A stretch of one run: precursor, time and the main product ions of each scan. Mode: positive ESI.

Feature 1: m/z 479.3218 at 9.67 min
(479.3264 100) (312.1572 4) (311.1443 8) (241.2185 5) (229.0486 4) (208.8918 5) (190.9028 7) (142.9593 4) (124.9374 4) (98.9826 10)

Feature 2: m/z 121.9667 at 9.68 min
(122.0968 57) (122.0693 100) (121.9670 57) (121.0774 32)

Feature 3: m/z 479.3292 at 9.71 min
(479.3245 100) (477.3120 8) (436.3099 5) (315.2008 6) (311.1382 16) (249.0968 5) (233.0763 5) (158.9711 6) (98.9868 9) (80.9544 5)

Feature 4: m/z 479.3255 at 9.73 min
(479.3217 100) (440.9592 5) (414.2665 5) (384.3972 5) (311.1368 5) (243.9533 7) (196.0144 5) (175.0246 5) (124.9398 10) (85.0283 5)

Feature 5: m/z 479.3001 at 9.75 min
(477.3907 31) (423.1862 29) (422.9519 27) (356.6977 39) (311.1502 26) (311.1319 26) (276.9013 22) (176.0693 23) (124.9351 33) (98.9859 100)

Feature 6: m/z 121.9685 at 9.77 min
(122.0717 74) (121.9673 100) (121.5640 21) (121.0550 27)

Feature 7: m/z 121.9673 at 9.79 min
(122.0990 45) (122.0739 42) (121.9665 100) (121.0475 25)

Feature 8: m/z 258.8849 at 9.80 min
(257.1323 6) (257.0966 12) (240.2722 13) (216.1412 10) (187.9034 7) (144.0828 7) (124.0847 9) (119.0594 12) (90.9774 100) (87.9756 9)

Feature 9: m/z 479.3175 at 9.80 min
(479.3238 100) (477.3412 5) (421.0923 4) (312.0093 5) (311.1333 9) (276.0409 4) (274.1285 4) (251.1514 4) (218.1130 6) (100.9913 6)

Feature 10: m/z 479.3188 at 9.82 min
(479.3232 100) (477.2036 3) (419.2353 3) (407.3363 3) (403.3547 3) (336.1995 3) (311.1431 5) (212.0887 3) (124.9368 17) (98.9860 3)

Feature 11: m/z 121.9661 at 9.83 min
(121.9671 100) (95.0594 22)

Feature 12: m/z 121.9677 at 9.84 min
(121.9660 100) (83.0660 34)

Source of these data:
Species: Homo sapiens
Acquired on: maXis
Study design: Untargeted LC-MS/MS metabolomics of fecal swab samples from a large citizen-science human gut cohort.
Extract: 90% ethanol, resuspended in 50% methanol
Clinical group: unhealthy (not otherwise specified)
Material: feces
Project: AmericanGut3K dataset
